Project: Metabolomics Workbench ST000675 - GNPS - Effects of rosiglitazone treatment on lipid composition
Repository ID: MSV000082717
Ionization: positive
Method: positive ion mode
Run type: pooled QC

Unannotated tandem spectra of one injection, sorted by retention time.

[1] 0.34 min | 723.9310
Mass = 685.8578 697.3920 712.0842 712.4257 714.9151 715.4113 717.7597 718.0895 718.1133 723.9247
RA = 11 29 16 21 25 32 12 20 18 100

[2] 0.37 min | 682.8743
Mass = 270.8264 292.8749 453.2030 502.8651 541.2690 584.6970 585.2931 673.8026 674.3576 682.8745
RA = 5 6 6 6 9 9 10 13 40 100

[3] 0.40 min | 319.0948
Mass = 136.9402 138.9382 218.9413 220.9010 220.9411 234.9231 236.9151 244.7791 274.9047 319.0947
RA = 40 77 20 5 39 3 25 3 5 100

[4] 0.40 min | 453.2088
Mass = 112.8950 114.8935 136.9429 160.8977 294.8827 355.0845 355.1111 370.8882 371.1102 453.2113
RA = 4 1 5 1 5 4 6 3 15 100

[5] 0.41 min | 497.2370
Mass = 136.9400 218.9429 234.9165 300.9494 316.9228 332.8937 332.9680 398.9261 414.9050 497.2344
RA = 58 42 34 16 70 17 2 24 4 100

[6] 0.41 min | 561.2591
Mass = 112.8995 136.9436 226.9868 305.0488 307.0735 385.0712 387.0956 561.2585
RA = 2 1 2 1 2 2 1 100

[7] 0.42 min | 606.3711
Mass = 133.0894 177.1162 426.1396 426.1535 589.3196 589.3339 597.8385 597.8547 597.8839 606.3774
RA = 14 5 6 9 11 12 8 25 11 100

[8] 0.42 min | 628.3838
Mass = 133.0861 177.1120 371.2358 375.2048 611.1667 611.3423 611.3639 619.8644 626.3010 628.3844
RA = 8 11 6 7 6 8 18 42 6 100

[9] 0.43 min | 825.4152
Mass = 89.0627 425.1372 629.3266 825.4138
RA = 1 2 1 100

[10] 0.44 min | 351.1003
Mass = 112.8931 351.0999
RA = 11 100

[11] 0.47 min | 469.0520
Mass = 89.0613 133.0918 160.9057 252.9212 370.8560 409.1714 451.9363 452.1743 463.2906 469.0497
RA = 5 4 4 4 4 9 7 12 33 100

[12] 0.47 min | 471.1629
Mass = 261.1096 471.1583
RA = 2 100

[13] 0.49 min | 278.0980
Mass = 98.9731 158.0193 211.1354 218.0761 229.1055 243.1084 243.1392
RA = 40 100 43 17 27 18 37

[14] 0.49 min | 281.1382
Mass = 69.0376 91.0580 107.0827 119.0503 129.0547 133.0612 135.0808 137.0834 147.0656 281.1415
RA = 18 13 40 16 35 26 100 18 15 92

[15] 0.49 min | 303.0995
Mass = 94.9303 94.9399 122.9262 136.9383 138.9353 144.9302 160.8960 220.9745 258.9298 303.0988
RA = 9 9 10 44 46 11 12 14 22 100

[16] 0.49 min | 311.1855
Mass = 119.0838 135.0836 181.1174 209.1190 228.0396 237.1040 251.1186 293.2045 294.1938 311.1828
RA = 18 8 6 66 7 27 4 12 8 100

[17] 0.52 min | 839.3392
Mass = 425.1367 453.1681 839.3376
RA = 34 100 18

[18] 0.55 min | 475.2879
Mass = 59.0624 88.1138 119.0895 120.0930 281.1320 393.1468 415.2142 416.2168 458.2288 475.2861
RA = 4 7 11 6 5 7 5 19 4 100

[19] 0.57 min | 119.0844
Mass = 59.0522 77.0410 78.0500 79.0570 91.0561 103.0538 104.0637 115.0518 117.0739 119.0880
RA = 30 23 9 13 43 14 15 13 19 100

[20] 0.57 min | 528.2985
Mass = 119.0859 133.0669 206.0075 415.2120 454.1673 468.1090 468.1283 468.1476 528.3001
RA = 37 3 13 100 57 6 8 6 17

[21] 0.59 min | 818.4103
Mass = 119.0860 135.0815 267.1232 281.1389 387.1801 404.2063 415.2122 432.2386 818.4124
RA = 12 3 3 5 24 14 100 52 29

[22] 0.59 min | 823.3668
Mass = 409.1614 437.1930 453.1659 823.3707
RA = 26 100 3 29

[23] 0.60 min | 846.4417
Mass = 119.0862 135.0810 281.1392 397.2010 415.2114 432.2386 846.4412
RA = 12 4 7 2 100 43 18

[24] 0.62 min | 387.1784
Mass = 77.0394 93.0725 105.0707 119.0500 121.0650 129.0586 175.0156 267.1169 275.0732 331.1313
RA = 5 5 100 5 19 6 28 5 6 59

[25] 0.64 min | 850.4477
Mass = 415.2183 416.2169 417.2177 418.2203 419.2293 432.2397 433.2445 434.2476 435.2538 850.4520
RA = 41 52 100 65 25 19 39 46 21 99

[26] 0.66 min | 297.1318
Mass = 88.0234 103.0544 105.0701 116.0521 133.0665 279.1147
RA = 11 2 18 27 100 31

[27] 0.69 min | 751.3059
Mass = 337.1047 437.1938 453.1682 751.3152
RA = 10 100 2 13

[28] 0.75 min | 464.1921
Mass = 165.0297 259.0185 297.1208 307.0904 353.1890 391.1103 415.2250 447.1680 447.2067 464.1945
RA = 7 4 10 5 11 30 11 74 100 12

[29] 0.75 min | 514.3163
Mass = 83.0887 100.1137 119.0862 233.0496 320.0900 358.1235 379.1133 415.2146 454.1642 514.3162
RA = 1 15 6 1 1 2 1 13 10 100

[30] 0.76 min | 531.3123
Mass = 117.1037 119.0829 337.0547 437.1972 453.1537 471.1280 475.1597 489.1200 511.1253 531.3109
RA = 18 22 17 47 100 56 23 20 13 18

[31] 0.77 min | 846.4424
Mass = 119.0868 135.0816 281.1400 415.2132 432.2394 846.4434
RA = 10 3 7 100 26 13

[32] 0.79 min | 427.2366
Mass = 59.0636 159.0816 427.2411
RA = 31 1 100

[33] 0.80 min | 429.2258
Mass = 98.9899 119.0860 133.0681 133.1031 257.0543 272.0834 313.1160 318.9240 369.1860 429.2231
RA = 6 30 4 24 4 4 37 14 37 100

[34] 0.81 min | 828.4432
Mass = 119.0854 135.0780 263.1259 397.2005 414.2318 415.2151 432.2386 437.1996 460.2692 828.4451
RA = 13 3 13 61 100 54 11 4 51 34

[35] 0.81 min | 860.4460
Mass = 119.0874 281.1330 415.2132 429.2073 429.2285 432.2369 446.2575 453.1629 453.1818 454.1597
RA = 12 20 45 14 100 14 86 12 10 10

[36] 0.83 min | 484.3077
Mass = 69.0448 88.1127 100.1105 358.9702 484.3051
RA = 11 31 3 5 100

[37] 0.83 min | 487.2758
Mass = 59.0638 59.0698 119.0891
RA = 100 42 20

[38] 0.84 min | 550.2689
Mass = 260.9954 337.0131 337.0381 393.0868 449.1462 490.1420 494.2056 494.2268 533.1467 550.2711
RA = 3 5 3 8 22 3 21 7 3 100

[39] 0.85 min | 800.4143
Mass = 119.0850 313.1192 369.1845 386.2108 414.2328 415.2101 432.2355 800.4233
RA = 9 6 45 23 5 100 11 2

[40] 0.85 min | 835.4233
Mass = 287.1448 420.1885 420.2133 421.1440 421.2156 423.1515 437.1925 439.2252 453.1740 835.4122
RA = 4 4 3 2 100 2 100 2 11 48

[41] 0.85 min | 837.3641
Mass = 421.2178 422.2033 423.1578 423.2334 437.2014 453.1677 775.0462 776.9944 837.3702
RA = 3 5 59 3 10 100 7 5 12

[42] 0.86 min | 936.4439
Mass = 119.0872 281.1425 393.0826 415.2143 432.2381 449.1474 449.1767 505.2108 522.2413 936.4321
RA = 11 8 12 100 32 45 6 6 27 62

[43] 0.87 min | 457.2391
Mass = 59.0598 59.0655 88.1112 119.0828 119.0919 161.1319 198.9944 337.1904
RA = 11 21 20 23 16 100 20 13

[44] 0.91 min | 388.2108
Mass = 133.0654 145.1046 163.0726 175.0192 185.1265 221.1290 315.1273 315.1463 371.1984 388.2130
RA = 10 8 17 21 10 13 18 10 53 100

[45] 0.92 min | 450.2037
Mass = 119.0864 147.1262 337.0319 338.0216 393.0855 393.1011 394.0900 432.8871 433.1504 433.1764
RA = 20 13 21 25 36 17 100 8 26 51

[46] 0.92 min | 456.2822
Mass = 59.0657 88.1119 119.0835 156.1446 337.1967 397.2126 439.2599 456.2807
RA = 10 16 8 8 11 19 29 100

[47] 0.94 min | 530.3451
Mass = 74.0960 88.1119 116.1086 119.0893 132.1375 410.1688 410.1960 473.1469 474.1396 530.3499
RA = 4 2 2 3 8 6 2 11 46 100

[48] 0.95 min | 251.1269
Mass = 98.9747 105.0685 133.0663 149.0258 177.0446
RA = 4 24 100 36 12

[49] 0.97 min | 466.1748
Mass = 133.0694 151.0198 283.9038 337.0279 393.0826 393.1146 449.1466 466.1784
RA = 3 2 5 27 99 5 100 48

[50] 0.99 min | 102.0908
Mass = 58.0669 60.0482 60.0862 61.0683 74.0975 102.0935
RA = 7 100 11 2 5 92

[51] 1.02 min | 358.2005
Mass = 91.0534 135.0905 149.0220 152.0656 205.0848 229.0481 256.9670 313.1451 341.0947 358.2028
RA = 7 15 19 5 15 11 13 36 52 100

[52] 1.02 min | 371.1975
Mass = 59.0636 159.1249 175.0025 175.0174 315.1225 315.1401 371.1971
RA = 93 4 2 8 7 13 100

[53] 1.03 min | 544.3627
Mass = 88.1133 184.0649 215.1328 438.1981 527.1672 527.1978 544.3627
RA = 13 4 6 15 7 25 100

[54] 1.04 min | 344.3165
Mass = 98.9838 152.0616 153.0676 163.0762 168.0570 215.0267 255.2286 295.2352 327.0042 327.0785
RA = 9 5 5 5 6 10 5 7 19 100

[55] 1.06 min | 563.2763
Mass = 59.0632 59.0688 501.1197 503.1359 563.2757
RA = 12 2 6 9 100

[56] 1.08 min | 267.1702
Mass = 80.9762 98.9854 155.0396 155.0495 211.0997
RA = 3 100 8 36 14

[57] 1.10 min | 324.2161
Mass = 149.0233 155.0798 205.0822 223.1104 271.2016 279.0967 279.1597 289.2212 307.2238 324.2205
RA = 32 6 12 5 8 34 32 10 8 100

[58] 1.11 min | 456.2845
Mass = 59.0653 59.0732 60.0629 88.1155 156.1391 397.2056 439.2334 456.2854
RA = 7 4 2 3 13 5 4 100

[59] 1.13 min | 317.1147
Mass = 98.9733 128.9567 196.9166 196.9585 214.9487 256.9348 256.9628 282.2553 300.2589 317.1163
RA = 10 4 12 35 11 3 88 41 19 100

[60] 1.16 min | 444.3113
Mass = 119.0842 121.0598 199.0728 299.1589 399.2093 399.2526 426.3087 427.2226 427.3103 444.3138
RA = 6 4 14 14 17 100 4 9 10 27

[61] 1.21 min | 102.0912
Mass = 58.0692 60.0482 60.0843 74.0995 84.0814 102.0937
RA = 9 100 17 7 3 93

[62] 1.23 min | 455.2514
Mass = 59.0646 119.0837 133.0656 342.0291 455.2514
RA = 55 23 9 28 100

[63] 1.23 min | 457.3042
Mass = 59.0622 119.0894 133.1047 161.1362 399.2570 457.3059
RA = 26 17 12 13 21 100

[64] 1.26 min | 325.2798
Mass = 88.1085 176.1025 176.1109 208.1682 209.1562 307.2645
RA = 22 77 20 100 33 14

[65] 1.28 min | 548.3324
Mass = 166.0572 184.0738 365.2634 419.0616 475.1096 475.1318 531.1800 531.1959 531.2285 548.3319
RA = 3 56 4 4 4 9 5 8 4 100

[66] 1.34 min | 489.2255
Mass = 59.0619 136.0830 489.2249
RA = 14 42 100

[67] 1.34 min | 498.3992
Mass = 133.0863 135.0846 327.2038 372.9702 438.1871 453.3445 463.3034 481.3655 481.3791 498.3976
RA = 11 3 46 24 12 4 15 10 18 100

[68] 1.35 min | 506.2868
Mass = 105.0728 249.1139 365.2687 369.1787 489.2149 489.2350 506.2840
RA = 17 14 100 11 9 57 56

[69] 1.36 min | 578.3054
Mass = 119.0859 165.0288 339.0385 353.1674 395.1068 451.1695 455.1897 533.2592 561.2724 578.3005
RA = 3 3 2 3 30 100 4 10 81 38

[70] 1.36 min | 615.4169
Mass = 177.1112 267.1584 309.2786 494.1651 555.1544 589.4011 597.9024 598.4034 606.8938 615.4192
RA = 5 12 46 16 4 58 76 9 14 100

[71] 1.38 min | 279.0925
Mass = 98.9763 149.0213 158.9969 159.0312 173.0447 201.0472 205.0823 219.0219 219.0552 279.0966
RA = 78 22 44 17 5 32 3 3 18 100

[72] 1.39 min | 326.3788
Mass = 88.1129 184.2112 186.2249 208.1660 253.1411 267.1616 267.1835 291.2283 309.2377 326.3801
RA = 12 5 4 8 5 22 5 8 7 100

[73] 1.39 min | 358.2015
Mass = 133.0654 135.0891 152.0604 229.0466 256.9673 298.9563 309.2101 341.0922 341.1405 358.1975
RA = 4 11 14 9 17 4 10 100 4 19

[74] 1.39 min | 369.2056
Mass = 119.0846 135.0796 249.0495 267.1696 327.0743 369.2009
RA = 53 2 10 17 33 100

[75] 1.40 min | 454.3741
Mass = 89.0584 100.1099 133.0833 283.1802 313.2690 313.2915 437.3440 454.3742
RA = 15 10 7 54 11 11 100 67

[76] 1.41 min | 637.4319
Mass = 133.0853 309.2791 479.2842 517.3174 517.3559 611.3951 619.9030 619.9191 628.9124 637.4299
RA = 8 36 8 9 9 53 14 36 17 100

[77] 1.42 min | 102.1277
Mass = 58.0677 60.0485 60.0838 72.0817 74.0984 102.1297
RA = 6 100 12 2 4 93

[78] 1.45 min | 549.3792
Mass = 111.0444 133.0853 184.0716 309.2850 341.1345 385.1310 505.0866 523.3444 531.8502 531.8721
RA = 8 13 15 76 69 14 33 98 100 42

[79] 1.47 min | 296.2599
Mass = 149.0232 166.0047 167.1032 184.0216 213.0907 213.1260 240.0885 254.1726 279.1682 296.2578
RA = 100 20 16 33 26 18 65 26 34 66

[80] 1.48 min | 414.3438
Mass = 88.1126 100.1141 119.0879 133.0630 133.0843 271.1538 291.2378 397.2036 397.2928 397.3078
RA = 33 18 17 28 17 100 22 60 54 30

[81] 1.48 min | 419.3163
Mass = 149.0237 419.3164
RA = 30 100

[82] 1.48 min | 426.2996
Mass = 74.1014 88.1147 100.1112 134.0709 267.1659
RA = 11 100 61 5 36

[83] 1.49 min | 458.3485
Mass = 119.0875 121.0625 133.0852 135.0819 209.1148 291.2378 315.1790 441.2072 441.3184 458.3484
RA = 6 7 5 6 4 4 35 4 89 100

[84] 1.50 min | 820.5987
Mass = 133.0875 257.2556 592.2432 635.4006 758.2338 758.4456 820.5905
RA = 2 3 6 12 9 2 100

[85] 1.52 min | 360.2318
Mass = 105.0331 163.0745 214.9517 325.2751 343.0995 343.1501 360.2317
RA = 34 100 26 14 29 5 82

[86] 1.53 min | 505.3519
Mass = 59.0622 131.0840 227.1952 309.2823 364.2888 479.3143 487.8268 487.8588 505.3494
RA = 17 4 17 64 100 84 8 24 41

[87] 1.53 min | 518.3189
Mass = 459.2470 518.3242
RA = 38 100

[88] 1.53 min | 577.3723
Mass = 497.4187
RA = 100

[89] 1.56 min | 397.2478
Mass = 59.0641 59.0716 133.0629 135.0781 207.1024 277.2052
RA = 25 8 37 100 31 72

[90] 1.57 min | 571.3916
Mass = 89.0613 135.1107 199.0993 309.2725 309.2846 545.3669 553.8727 553.8827 571.3943
RA = 8 8 12 8 37 28 39 10 100

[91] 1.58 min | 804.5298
Mass = 133.0800 283.1811 309.2747 459.2788 795.9882 796.0162 796.0366 804.5309
RA = 2 2 17 5 11 15 4 100

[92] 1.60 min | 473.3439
Mass = 59.0632 473.3471
RA = 37 100

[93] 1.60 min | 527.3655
Mass = 89.0628 133.0865 163.1473 196.9458 309.2834 467.1604 471.1364 501.3425 509.8593 527.3599
RA = 18 14 5 8 40 31 12 59 56 100

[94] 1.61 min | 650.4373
Mass = 89.0629 133.0868 309.2788 588.1523 589.2036 641.9025 641.9363 650.4453
RA = 26 10 100 22 44 12 35 57

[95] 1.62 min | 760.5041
Mass = 133.0909 195.1228 309.2647 309.2807 631.3084 751.9970 760.4993
RA = 5 4 5 21 3 17 100

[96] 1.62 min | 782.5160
Mass = 121.0986 133.0864 283.1804 309.2792 375.1959 415.2623 724.5005 765.4891 774.0060 782.5199
RA = 2 3 5 24 1 1 6 18 30 100

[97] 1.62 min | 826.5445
Mass = 177.1077 309.2763 309.2858 441.2765 809.5259 818.0184 818.0354 818.0616 818.5118 826.5413
RA = 4 28 11 7 7 7 13 7 5 100

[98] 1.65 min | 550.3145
Mass = 119.0874 133.0832 135.0743 184.0723 237.1637 297.1326 309.1252 399.2116 533.2861 550.3114
RA = 32 7 15 36 29 13 19 12 93 100

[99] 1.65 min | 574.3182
Mass = 119.0844 253.1276 271.1385 289.1528 421.2005 423.2176 492.3380 530.1324 557.2955 574.3108
RA = 31 7 8 6 22 30 15 6 100 32

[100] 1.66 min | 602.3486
Mass = 119.0873 271.1350 289.1468 421.2179 540.2361 540.2525 557.2673 557.2927 596.3918 602.3514
RA = 18 8 3 5 1 3 3 19 3 100
